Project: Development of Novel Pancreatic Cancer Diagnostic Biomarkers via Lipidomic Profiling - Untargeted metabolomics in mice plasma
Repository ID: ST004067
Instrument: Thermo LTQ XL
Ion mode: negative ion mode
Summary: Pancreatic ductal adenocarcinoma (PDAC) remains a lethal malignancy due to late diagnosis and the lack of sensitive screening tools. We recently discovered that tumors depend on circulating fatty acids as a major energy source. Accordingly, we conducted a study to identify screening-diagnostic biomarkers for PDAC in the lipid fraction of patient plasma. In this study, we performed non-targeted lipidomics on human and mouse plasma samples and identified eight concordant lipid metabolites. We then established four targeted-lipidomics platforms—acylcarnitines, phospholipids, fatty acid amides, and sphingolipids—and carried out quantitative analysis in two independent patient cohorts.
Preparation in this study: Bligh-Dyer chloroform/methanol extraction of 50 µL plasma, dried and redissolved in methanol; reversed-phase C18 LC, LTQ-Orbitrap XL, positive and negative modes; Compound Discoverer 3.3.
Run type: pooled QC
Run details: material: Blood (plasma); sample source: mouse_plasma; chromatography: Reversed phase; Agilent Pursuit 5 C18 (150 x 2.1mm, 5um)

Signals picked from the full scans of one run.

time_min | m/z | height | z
7.40 | 313.3 | 1.7e5 | -
7.40 | 439.4 | 1.6e5 | -
7.40 | 271.2 | 1.4e5 | -
7.43 | 748.5 | 4.8e5 | 1
7.43 | 169.0 | 1.1e5 | -
7.44 | 77.2 | 2.1e5 | -
7.44 | 383.4 | 1.2e5 | -
7.49 | 173.0 | 3.9e5 | -
7.49 | 193.0 | 6.2e4 | -
7.57 | 812.6 | 2.2e4 | -
7.60 | 816.6 | 3.6e4 | -
7.62 | 669.6 | 1.9e4 | -
7.63 | 138.0 | 2.2e4 | -
7.65 | 255.2 | 1.7e4 | -
7.67 | 175.0 | 8.3e4 | -
7.67 | 778.6 | 4.2e4 | -
7.79 | 804.6 | 6.7e4 | 1
7.79 | 790.5 | 2.0e4 | -
7.82 | 207.0 | 3.4e4 | -
7.85 | 103.0 | 1.9e5 | -
7.85 | 610.5 | 1.7e4 | -
7.93 | 854.6 | 4.4e4 | 1
7.94 | 572.4 | 1.7e4 | -
7.95 | 303.2 | 1.6e4 | -
7.96 | 766.5 | 7.5e4 | 1
8.00 | 115.3 | 2.2e4 | -
8.17 | 742.5 | 6.0e4 | 1
8.17 | 495.3 | 2.3e4 | -
8.17 | 153.0 | 1.9e4 | -
8.18 | 830.6 | 8.4e4 | 1
8.20 | 187.0 | 1.2e5 | -
8.20 | 175.0 | 1.0e5 | -
8.20 | 207.0 | 3.7e4 | -
8.21 | 193.0 | 4.0e4 | -
8.21 | 774.5 | 3.5e4 | -
8.22 | 160.9 | 4.1e4 | -
8.23 | 201.0 | 2.7e4 | -
8.29 | 201.1 | 2.2e4 | -
8.33 | 115.3 | 4.4e4 | -
8.33 | 243.2 | 3.5e4 | -
